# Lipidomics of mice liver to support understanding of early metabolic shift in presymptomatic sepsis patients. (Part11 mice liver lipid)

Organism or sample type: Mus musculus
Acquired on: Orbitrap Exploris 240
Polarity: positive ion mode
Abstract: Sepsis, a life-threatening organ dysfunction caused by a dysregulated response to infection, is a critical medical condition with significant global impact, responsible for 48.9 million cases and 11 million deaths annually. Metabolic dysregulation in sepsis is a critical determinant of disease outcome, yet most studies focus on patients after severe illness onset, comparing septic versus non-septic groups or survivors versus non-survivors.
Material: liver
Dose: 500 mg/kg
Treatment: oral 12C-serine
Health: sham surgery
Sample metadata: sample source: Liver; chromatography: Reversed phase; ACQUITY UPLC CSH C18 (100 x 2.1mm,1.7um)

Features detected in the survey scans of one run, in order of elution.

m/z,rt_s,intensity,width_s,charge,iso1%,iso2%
851.638,817,1.4e6,3,-,-,-
800.653,817,1.0e6,4,-,-,-
286.836,817,9.8e5,3,-,-,-
286.586,817,9.4e5,3,-,-,-
308.026,817,7.6e5,5,-,-,-
429.089,817,6.9e5,5,-,-,-
897.636,817,6.5e5,5,-,-,-
840.630,817,5.5e5,5,-,-,-
1111.295,817,1.6e6,3,-,-,-
1251.284,817,1.5e6,10,1,112,70
790.632,817,1.3e6,5,1,57,-
696.239,817,8.0e5,3,-,-,-
980.332,818,1.3e6,3,1,90,80
817.193,818,8.8e5,3,-,-,-
818.193,818,8.3e5,4,1,71,-
693.565,818,8.1e5,3,-,-,-
814.284,819,2.5e6,3,1,73,57
1164.282,819,1.3e6,4,1,55,-
953.302,819,1.2e6,3,1,85,-
723.532,819,1.1e6,67,-,-,-
1118.225,819,6.5e5,3,-,-,-
371.241,819,4.9e5,9,-,-,-
551.503,819,2.2e6,4,1,32,-
708.512,819,2.1e6,19,-,-,-
1162.280,819,1.1e6,4,1,105,-
1120.223,819,7.5e5,3,-,-,-
628.587,819,7.0e5,3,-,-,-
638.656,819,4.1e5,16,-,-,-
1210.275,819,3.1e5,9,-,-,-
758.569,819,2.5e5,14,-,-,-
1000.288,820,3.0e5,9,-,-,-
1341.336,820,2.9e5,8,1,99,-
651.532,820,2.4e5,3,-,-,-
1186.018,821,1.4e6,3,1,78,-
1132.274,821,1.2e6,4,1,94,-
1285.274,821,3.6e5,16,-,-,-
759.569,821,3.1e5,14,-,-,-
742.633,821,3.0e5,3,-,-,-
1225.249,821,2.1e5,3,-,-,-
742.281,821,2.6e6,4,1,69,56
1386.192,821,1.4e6,7,-,-,-
1442.257,821,1.3e6,5,1,119,-
1391.191,821,6.9e5,6,1,61,24
1415.223,821,4.5e5,3,1,78,84
1340.335,821,2.0e5,4,-,-,-
1222.248,821,1.9e5,3,1,121,-
1387.194,822,2.1e6,6,1,112,89
747.468,822,4.0e5,4,-,-,-
1430.238,822,2.5e5,4,-,-,-
702.489,822,2.4e5,5,-,-,-
782.607,822,2.3e5,3,-,-,-
1279.956,822,2.0e5,3,-,-,-
680.480,823,2.1e6,37,-,-,-
577.519,823,1.9e6,4,1,39,-
595.530,823,1.3e6,4,1,44,-
313.274,823,1.0e6,5,-,-,-
668.617,823,1.0e6,4,1,50,-
679.482,823,5.3e5,4,-,-,-
1414.221,823,3.0e5,5,-,-,-
675.471,823,2.8e5,5,-,-,-
572.437,823,2.2e5,15,-,-,-
1268.249,823,2.0e5,4,1,111,-
1262.050,823,1.9e6,3,1,82,-
718.634,823,6.3e5,3,1,60,-
341.305,823,5.1e5,3,-,-,-
613.462,823,3.9e5,4,-,-,-
686.551,823,2.6e5,3,-,-,-
1175.284,823,2.6e5,9,-,-,-
735.515,823,2.4e5,3,-,-,-
426.343,823,2.2e5,10,-,-,-
523.451,823,2.2e5,4,-,-,-
1352.206,824,2.7e6,3,-,-,-
1296.144,824,2.3e6,3,1,118,-
1238.049,824,1.2e6,3,1,83,29
951.324,824,1.1e6,3,-,-,-
950.323,824,1.1e6,3,-,-,-
339.289,824,9.7e5,7,-,-,-
688.585,824,8.3e5,4,1,67,-
1324.172,824,6.6e5,3,1,112,-
964.335,824,5.3e5,3,1,76,-
892.679,824,5.3e5,4,1,55,-
704.583,824,5.1e5,4,1,46,-
979.354,824,4.8e5,3,-,-,-
978.353,824,4.4e5,3,-,-,-
1313.069,824,3.3e5,3,-,-,-
646.546,824,2.7e5,3,-,-,-
936.749,824,2.6e5,15,1,65,-
729.499,824,2.5e5,8,-,-,-
798.594,824,2.4e5,13,-,-,-
811.104,824,2.3e5,6,-,-,-
963.317,824,2.3e5,3,-,-,-
693.568,825,1.3e6,4,1,36,-
1288.064,825,7.9e5,3,1,76,43
1338.188,825,4.8e5,4,1,128,-
1208.282,825,3.4e5,8,1,102,-
1287.271,825,3.3e5,15,1,59,-
804.489,825,2.5e5,14,-,-,-
740.221,825,2.0e5,5,-,-,-
1077.300,825,2.0e5,7,-,-,-
967.318,825,2.2e6,5,1,87,-
866.663,825,8.3e5,4,1,45,-
908.278,825,6.8e5,7,1,76,78
694.634,825,4.5e5,5,1,60,-
653.572,825,2.1e5,3,-,-,-
666.603,826,2.6e6,4,1,47,-
680.619,826,2.3e6,4,1,49,13
1264.062,826,1.3e6,5,1,98,44
890.234,826,1.3e6,4,1,85,43
889.233,826,1.2e6,4,-,-,-
929.223,826,1.0e6,4,-,-,-
930.217,826,1.0e6,4,1,87,55
603.534,826,1.0e6,4,1,42,-
681.484,826,9.7e5,62,-,-,-
945.199,826,9.1e5,4,1,92,75
621.546,826,7.0e5,4,1,42,-
711.515,826,6.7e5,4,1,54,-
970.315,826,5.7e5,5,1,51,-
705.497,826,5.5e5,3,1,58,-
1165.285,826,5.0e5,3,-,-,-
1446.156,826,4.6e5,5,1,133,-
817.193,826,4.1e5,3,-,-,-
818.194,826,3.7e5,3,-,-,-
1023.218,826,3.6e5,3,1,99,71
688.610,826,3.4e5,3,-,-,-
819.192,826,3.1e5,4,-,-,-
701.486,826,3.0e5,3,-,-,-
728.498,826,3.0e5,11,-,-,-
773.485,826,2.5e5,4,-,-,-
1133.274,827,9.2e5,6,-,-,-
340.293,827,2.5e5,6,-,-,-
468.390,827,2.5e5,14,-,-,-
1043.227,827,2.1e5,12,1,93,-
1114.314,827,4.7e5,4,1,100,-
746.326,827,3.3e5,3,-,-,-
1058.255,828,1.8e6,5,1,92,96
242.121,828,2.6e5,15,-,-,-
1224.329,828,2.0e5,3,-,-,-
602.587,829,2.5e6,4,1,42,9
693.687,829,2.2e6,4,1,48,13
616.564,829,2.0e6,3,1,44,-
658.553,829,1.0e6,4,1,37,-
774.602,829,5.2e5,5,1,55,-
868.680,829,5.1e5,5,1,59,-
679.672,829,4.2e5,4,1,52,-
796.581,829,2.5e5,9,-,-,-
594.582,829,2.3e6,4,1,42,-
576.572,829,1.0e6,4,1,39,-
667.671,829,6.8e5,4,1,45,-
1116.315,829,5.4e5,4,-,-,-
1199.139,829,3.3e5,4,1,89,-
566.550,829,3.0e5,3,-,-,-
1197.138,829,2.0e5,5,-,-,-
1264.206,830,2.4e6,4,1,125,-
810.682,830,1.9e6,4,1,56,19
832.663,830,1.9e6,4,1,58,17
1204.240,830,1.6e6,5,1,100,94
1143.221,830,1.0e6,4,1,91,65
1142.220,830,8.6e5,4,-,-,-
1218.255,830,7.7e5,6,1,116,-
1371.164,830,3.3e5,4,1,101,89
1203.224,830,2.9e5,5,-,-,-
1427.225,830,2.8e5,3,1,107,106
1198.140,830,2.6e5,5,-,-,-
1202.225,830,2.3e5,4,-,-,-
950.197,830,2.0e5,7,-,-,-
1278.222,831,1.5e6,4,1,119,-
842.663,831,1.1e6,4,1,51,-
1258.106,831,7.9e5,4,1,104,72
1257.106,831,5.9e5,4,-,-,-
1159.363,831,4.5e5,3,-,-,-
1263.192,831,3.6e5,9,-,-,-
1245.131,831,3.3e5,3,-,-,-
341.305,831,3.1e5,3,-,-,-
1040.254,831,2.9e5,3,1,79,-
816.703,831,2.8e5,4,-,-,-
1161.361,831,2.7e5,5,-,-,-
1262.190,831,2.3e5,7,-,-,-
848.637,831,2.1e5,3,-,-,-
789.682,831,2.1e5,5,-,-,-
951.197,831,2.1e5,3,-,-,-
584.473,831,1.9e5,12,-,-,-
950.802,831,3.7e5,5,1,60,-
1324.321,831,3.5e5,5,-,-,-
1158.362,831,2.7e5,4,-,-,-
337.274,831,2.5e5,3,-,-,-
629.553,831,2.4e5,5,-,-,-
1326.317,831,2.3e5,8,-,-,-
756.635,831,2.0e5,6,-,-,-
685.517,832,2.4e6,4,1,44,15
784.666,832,1.5e6,4,1,55,14
806.648,832,1.4e6,4,1,60,-
1055.222,832,9.9e5,3,1,81,-
1054.221,832,9.0e5,3,-,-,-
692.619,832,8.0e5,5,1,46,-
706.635,832,7.7e5,3,1,44,-
1444.381,832,6.6e5,3,1,116,-
1068.240,832,5.8e5,3,1,91,70
1268.266,832,5.4e5,5,1,87,69
1340.336,832,2.4e5,7,-,-,-
1322.324,832,2.3e5,5,1,107,-
